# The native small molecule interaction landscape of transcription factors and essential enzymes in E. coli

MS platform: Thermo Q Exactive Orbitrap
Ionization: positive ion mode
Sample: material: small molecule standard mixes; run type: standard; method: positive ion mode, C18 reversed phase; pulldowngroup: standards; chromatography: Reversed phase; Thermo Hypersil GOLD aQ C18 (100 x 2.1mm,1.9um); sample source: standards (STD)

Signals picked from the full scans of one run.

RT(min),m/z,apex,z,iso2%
7.16,551.515,1.6e5,-,-
7.16,366.372,1.0e5,-,-
7.16,457.350,6.2e4,-,-
7.18,351.305,2.1e5,-,-
7.18,433.331,6.3e4,-,-
7.19,547.509,1.2e5,-,-
7.19,675.554,9.6e4,-,-
7.19,633.507,9.1e4,-,-
7.21,547.471,2.1e5,1,-
7.21,695.442,1.2e5,-,-
7.21,638.579,7.1e4,-,-
7.21,442.408,6.3e4,-,-
7.21,734.648,5.7e4,-,-
7.21,277.180,5.7e4,-,-
7.23,453.441,2.8e5,1,-
7.23,287.276,8.9e4,-,-
7.23,355.282,6.6e4,-,-
7.23,296.258,6.5e4,-,-
7.23,441.320,6.4e4,-,-
7.23,647.523,5.8e4,-,-
7.24,631.528,9.5e4,-,-
7.24,687.556,8.9e4,-,-
7.24,623.559,6.9e4,-,-
7.24,621.546,6.6e4,-,-
7.24,716.200,6.2e4,-,-
7.26,384.337,2.3e5,-,-
7.26,579.533,1.3e5,-,-
7.26,517.461,7.1e4,-,-
7.26,559.472,7.1e4,-,-
7.26,607.529,6.7e4,-,-
7.28,463.376,2.2e5,-,-
7.28,455.409,1.8e5,-,-
7.28,469.425,1.7e5,-,-
7.28,430.913,1.6e5,-,-
7.28,637.576,1.3e5,-,-
7.28,158.964,1.3e5,-,-
7.28,647.458,1.2e5,-,-
7.28,362.926,1.1e5,-,-
7.28,429.373,9.7e4,-,-
7.28,635.560,8.5e4,-,-
7.28,419.388,7.8e4,-,-
7.28,281.265,7.0e4,-,-
7.29,421.329,3.1e5,-,-
7.29,503.482,2.9e5,1,-
7.29,660.532,1.9e5,-,-
7.29,661.537,1.7e5,-,-
7.29,535.508,1.5e5,-,-
7.29,521.493,1.2e5,-,-
7.29,381.335,1.1e5,-,-
7.29,389.268,6.8e4,-,-
7.29,493.498,6.6e4,-,-
7.29,302.144,6.6e4,-,-
7.29,513.232,6.5e4,-,-
7.29,666.463,5.6e4,-,-
7.31,556.530,2.6e5,-,-
7.31,553.518,2.1e5,1,-
7.31,507.513,2.0e5,-,-
7.31,659.558,1.4e5,-,-
7.31,648.426,1.3e5,-,-
7.31,366.324,1.1e5,-,-
7.31,573.523,6.2e4,-,-
7.33,645.542,1.5e5,1,-
7.33,584.472,8.2e4,-,-
7.33,864.695,6.7e4,-,-
7.33,340.004,6.4e4,-,-
7.33,223.133,6.3e4,-,-
7.35,651.650,7.8e4,-,-
7.35,755.622,7.4e4,-,-
7.35,543.513,7.1e4,-,-
7.35,339.325,5.6e4,-,-
7.36,633.543,2.0e5,1,-
7.36,531.474,1.8e5,-,-
7.36,605.550,1.7e5,-,-
7.36,557.531,1.1e5,-,-
7.36,439.379,8.4e4,-,-
7.36,459.404,6.8e4,-,-
7.36,167.143,6.7e4,-,-
7.38,593.550,2.2e5,1,-
7.38,649.402,1.6e5,-,-
7.38,575.538,1.6e5,-,-
7.38,523.507,1.4e5,-,-
7.38,374.362,1.1e5,-,-
7.38,638.655,1.0e5,-,-
7.38,729.605,8.6e4,-,-
7.38,648.673,6.4e4,-,-
7.38,662.540,6.3e4,-,-
7.38,449.398,5.9e4,-,-
7.40,340.357,3.0e5,-,-
7.40,767.444,2.0e5,1,-
7.40,642.306,6.5e4,-,-
7.40,257.266,6.4e4,-,-
7.40,225.185,6.2e4,-,-
7.40,223.205,6.1e4,-,-
7.41,443.140,2.6e5,-,-
7.41,351.305,2.3e5,-,-
7.41,619.565,1.9e5,1,-
7.41,221.084,1.9e5,-,-
7.41,431.373,1.8e5,-,-
7.41,706.526,1.7e5,-,-
7.41,481.154,1.7e5,-,-
7.41,295.103,1.6e5,-,-
7.41,239.095,1.5e5,-,-
7.41,605.300,1.3e5,-,-
7.41,379.393,1.2e5,-,-
7.41,414.365,1.2e5,-,-
7.41,225.043,1.1e5,-,-
7.41,651.591,8.5e4,-,-
7.41,389.325,7.4e4,-,-
7.41,367.356,6.9e4,-,-
7.41,606.553,6.3e4,-,-
7.41,638.308,6.1e4,-,-
7.43,479.482,3.3e5,1,-
7.43,517.498,2.2e5,1,-
7.43,581.550,2.0e5,-,-
7.43,781.458,1.2e5,-,-
7.43,281.051,9.4e4,-,-
7.43,693.603,8.4e4,-,-
7.43,774.355,8.3e4,-,-
7.43,645.617,7.9e4,-,-
7.43,562.525,6.0e4,-,-
7.43,283.175,5.9e4,-,-
7.45,654.258,3.1e5,-,-
7.45,331.329,2.4e5,-,-
7.45,549.524,2.1e5,-,-
7.45,570.546,1.4e5,-,-
7.45,273.261,1.3e5,-,-
7.45,519.140,1.2e5,-,-
7.45,531.513,1.1e5,-,-
7.45,715.586,8.3e4,-,-
7.45,611.597,8.1e4,-,-
7.45,736.401,7.3e4,-,-
7.45,239.200,6.5e4,-,-
7.46,447.346,2.4e5,1,-
7.46,523.471,8.2e4,-,-
7.46,491.482,7.6e4,-,-
7.46,249.257,6.7e4,-,-
7.46,663.592,5.9e4,-,-
7.48,581.525,1.9e5,1,-
7.48,579.546,1.7e5,-,-
7.48,395.333,1.3e5,-,-
7.48,717.600,9.0e4,-,-
7.48,645.581,6.8e4,-,-
7.48,281.136,5.6e4,-,-
7.50,429.372,1.6e5,-,-
7.50,304.300,9.6e4,-,-
7.50,647.560,9.1e4,-,-
7.50,545.492,8.8e4,-,-
7.50,425.362,7.1e4,-,-
7.51,601.554,7.2e4,-,-
7.51,221.190,5.2e4,-,-
7.53,674.288,1.8e5,-,-
7.53,679.623,1.3e5,-,-
7.53,707.528,8.0e4,-,-
7.53,269.174,6.0e4,-,-
7.53,477.429,6.0e4,-,-
7.55,441.320,5.3e4,-,-
7.57,607.565,1.6e5,1,-
7.57,631.566,6.9e4,-,-
7.57,395.295,5.9e4,-,-
7.58,589.517,1.7e5,1,-
7.58,527.433,5.6e4,-,-
7.60,633.581,1.4e5,-,-
7.60,398.353,1.3e5,-,-
7.60,563.504,8.0e4,-,-
7.60,191.179,6.8e4,-,-
7.60,283.154,6.8e4,-,-
7.60,255.159,6.2e4,-,-
7.60,299.258,6.0e4,-,-
7.62,369.351,2.5e5,1,-
7.62,301.292,1.6e5,-,-
7.62,346.348,1.0e5,-,-
7.62,245.230,8.4e4,-,-
7.62,590.558,6.5e4,-,-
7.62,297.082,6.5e4,-,-
7.62,285.279,6.0e4,-,-
7.63,654.647,2.9e5,-,-
7.63,609.601,2.8e5,1,31
7.63,503.456,1.5e5,-,-
7.63,531.407,1.3e5,-,-
7.63,341.323,8.5e4,-,-
7.63,307.189,6.0e4,-,-
7.63,369.300,5.7e4,-,-
7.65,358.368,3.0e5,1,-
7.65,430.913,1.8e5,-,-
7.65,497.457,1.6e5,-,-
7.65,158.964,1.6e5,-,-
7.65,362.926,1.4e5,-,-
7.65,321.277,1.4e5,-,-
7.65,216.923,1.3e5,-,-
7.65,738.587,1.3e5,-,-
7.65,703.621,8.2e4,-,-
7.65,453.356,7.9e4,-,-
7.65,447.418,7.8e4,-,-
7.65,673.575,7.7e4,-,-
7.65,211.169,7.1e4,-,-
7.65,717.637,6.9e4,-,-
7.65,281.173,6.7e4,-,-
7.65,465.430,6.3e4,-,-
7.65,281.136,5.8e4,-,-
7.65,197.117,5.6e4,-,-
7.67,371.334,1.8e5,-,-
7.67,491.407,1.8e5,-,-
7.67,383.369,1.0e5,-,-
7.67,621.581,1.0e5,-,-
7.67,382.318,8.1e4,-,-
7.67,677.607,8.1e4,-,-
7.67,418.174,6.7e4,-,-
7.67,670.337,6.6e4,-,-
7.67,379.320,6.2e4,-,-
7.67,269.081,6.1e4,-,-
7.67,185.153,5.6e4,-,-
7.68,299.294,3.3e5,1,-
7.68,312.316,2.8e5,-,-
7.68,598.577,2.3e5,1,-
7.68,545.529,1.7e5,1,-
7.68,640.231,1.5e5,-,-
7.68,595.567,1.5e5,-,-
7.68,586.437,1.5e5,-,-
7.68,549.560,1.4e5,-,-
7.68,259.245,1.4e5,-,-
7.68,661.575,1.3e5,1,-
7.68,891.855,1.2e5,1,-
7.68,559.544,1.2e5,-,-
7.68,577.554,1.1e5,-,-
7.68,693.639,9.0e4,-,-
7.68,689.569,7.4e4,-,-
7.68,302.144,7.3e4,-,-
7.68,432.377,6.4e4,-,-
7.68,658.508,6.2e4,-,-
7.70,661.612,1.4e5,1,-
7.70,647.597,1.2e5,-,-
7.70,687.590,1.1e5,-,-
7.70,267.195,6.9e4,-,-
7.70,221.190,6.2e4,-,-
7.70,277.180,5.6e4,-,-
7.72,614.572,1.0e5,-,-
7.72,409.367,9.0e4,-,-
7.72,389.326,6.8e4,-,-
7.72,253.180,6.4e4,-,-
7.72,314.342,6.1e4,-,-
7.72,617.512,5.8e4,-,-
7.74,449.360,2.8e5,-,-
7.74,617.586,1.9e5,-,-
7.74,647.363,1.8e5,-,-
7.74,675.590,1.6e5,1,-
7.74,287.276,9.1e4,-,-
7.74,631.601,8.1e4,-,-
7.74,757.634,7.6e4,-,-
7.74,309.326,7.2e4,-,-
7.74,605.623,7.1e4,-,-
7.74,673.612,6.2e4,-,-
7.75,555.173,2.3e5,1,-
7.75,221.084,2.3e5,-,-
7.75,369.121,1.8e5,-,-
7.75,239.095,1.4e5,-,-
7.75,510.311,1.4e5,-,-
7.75,443.140,1.0e5,-,-
7.75,295.103,1.0e5,-,-
7.75,701.606,1.0e5,-,-
7.75,703.585,8.4e4,-,-
7.75,663.627,7.5e4,-,-
7.75,225.043,6.3e4,-,-
7.75,638.466,6.0e4,-,-
7.75,399.309,5.9e4,-,-
7.75,407.278,5.7e4,-,-
7.77,573.521,1.6e5,-,-
7.77,635.597,1.5e5,-,-
7.77,603.570,9.8e4,-,-
7.77,863.691,9.1e4,-,-
7.77,281.050,8.4e4,-,-
7.77,535.545,7.6e4,-,-
7.77,715.622,7.6e4,-,-
7.77,973.761,7.5e4,-,-
7.77,332.322,7.5e4,-,-
7.77,759.647,7.2e4,-,-
7.77,643.634,7.0e4,-,-
7.77,231.214,6.6e4,-,-
7.77,533.529,6.4e4,-,-
7.77,191.107,6.3e4,-,-
7.79,607.391,1.7e5,-,-
7.79,745.668,6.5e4,-,-
7.79,257.266,6.2e4,-,-
7.80,658.292,1.2e5,-,-
7.80,281.265,7.3e4,-,-
7.80,256.300,6.6e4,-,-
7.82,649.613,1.2e5,-,-
7.82,459.404,9.0e4,-,-
7.82,675.628,8.7e4,-,-
7.82,705.500,7.6e4,-,-
7.82,739.591,7.5e4,-,-
7.82,491.445,7.0e4,-,-
7.84,677.334,1.5e5,-,-
7.84,612.593,1.0e5,-,-
7.84,573.560,6.0e4,-,-
7.84,179.143,5.2e4,-,-
7.84,155.106,4.8e4,-,-
7.85,617.548,3.0e5,1,-
7.85,613.595,7.4e4,-,-
7.85,239.200,6.5e4,-,-
7.85,251.164,6.0e4,-,-
7.87,505.423,1.8e5,-,-
7.87,623.597,1.8e5,1,-
7.87,511.472,1.6e5,-,-
7.87,647.670,1.2e5,-,-
7.87,885.674,1.1e5,1,-
7.87,497.457,9.9e4,-,-
7.87,158.964,8.5e4,-,-
7.87,771.720,8.3e4,-,-
7.87,368.388,8.0e4,-,-
7.87,645.581,7.7e4,-,-
7.87,525.488,7.1e4,-,-
7.87,563.574,6.7e4,-,-
7.87,423.383,6.1e4,-,-
7.87,418.174,6.1e4,-,-
7.87,689.605,5.8e4,-,-
7.87,283.115,5.4e4,-,-
7.87,563.504,5.2e4,-,-
7.87,225.111,4.7e4,-,-
7.89,609.556,2.0e5,1,-
7.89,643.372,1.8e5,1,-
7.89,591.570,1.2e5,-,-
7.89,623.387,1.2e5,-,-
7.89,633.544,6.1e4,-,-
7.90,521.529,2.6e5,1,-
7.90,773.663,5.3e4,-,-
7.92,631.536,6.2e4,-,-
7.94,223.205,6.0e4,-,-
7.94,319.224,5.2e4,-,-
7.96,299.305,8.5e4,-,-
7.96,785.736,7.3e4,-,-
7.96,191.107,7.0e4,-,-
7.96,256.300,6.1e4,-,-
7.96,255.065,5.7e4,-,-
7.96,315.253,5.6e4,-,-
7.97,733.741,7.1e4,-,-
7.97,245.230,6.8e4,-,-
7.97,647.459,6.2e4,-,-
7.97,399.308,5.8e4,-,-
7.97,383.305,5.4e4,-,-
7.99,235.133,5.6e4,-,-
7.99,645.543,5.3e4,-,-
8.01,481.817,5.9e4,-,-
8.01,167.143,5.9e4,-,-
8.02,309.168,6.0e4,-,-
8.02,363.178,5.8e4,-,-
8.04,631.564,1.3e5,-,-
8.04,451.450,6.2e4,-,-
8.04,643.637,5.2e4,-,-
8.06,931.030,6.0e4,-,-
8.06,267.232,5.8e4,-,-
8.07,254.247,1.1e5,-,-
8.07,665.581,7.4e4,-,-
8.07,487.360,6.4e4,-,-
8.07,239.164,6.3e4,-,-
8.07,425.214,5.9e4,-,-
8.07,295.115,5.5e4,-,-
8.09,567.555,1.3e5,-,-
8.09,554.562,1.1e5,-,-
8.09,281.295,6.7e4,-,-
8.09,533.455,6.4e4,-,-
8.09,185.153,5.4e4,-,-
8.09,167.034,4.7e4,-,-
8.11,269.137,5.8e4,-,-
8.11,281.137,5.8e4,-,-
8.12,525.488,8.7e4,-,-
8.12,729.637,7.6e4,-,-
8.12,605.587,6.6e4,-,-
8.14,651.629,2.7e5,1,-
8.14,587.575,9.1e4,-,-
8.14,933.902,6.6e4,-,-
8.14,269.174,4.9e4,-,-
8.14,385.293,4.8e4,-,-
8.16,637.612,1.1e5,-,-
8.16,717.636,1.1e5,-,-
8.16,327.326,9.5e4,-,-
8.16,691.659,8.8e4,-,-
8.16,689.643,8.5e4,-,-
8.16,673.649,7.0e4,-,-
8.16,591.606,6.1e4,-,-
8.16,155.106,6.0e4,-,-
8.16,247.169,5.7e4,-,-
8.16,668.657,5.5e4,-,-
8.16,221.190,5.5e4,-,-
8.18,683.349,8.9e4,-,-
8.18,659.632,8.7e4,-,-
8.18,527.434,6.3e4,-,-
8.18,183.138,5.9e4,-,-
8.18,186.149,5.6e4,-,-
8.18,648.673,5.5e4,-,-
8.18,369.300,5.2e4,-,-
8.19,737.574,7.9e4,-,-
8.19,619.602,6.8e4,-,-
8.19,267.120,6.1e4,-,-
8.19,257.266,5.6e4,-,-
8.19,801.694,5.6e4,-,-
8.19,483.440,5.4e4,-,-
8.21,270.315,1.8e5,-,-
8.21,495.440,1.2e5,-,-
8.21,600.467,8.4e4,-,-
8.21,323.220,5.9e4,-,-
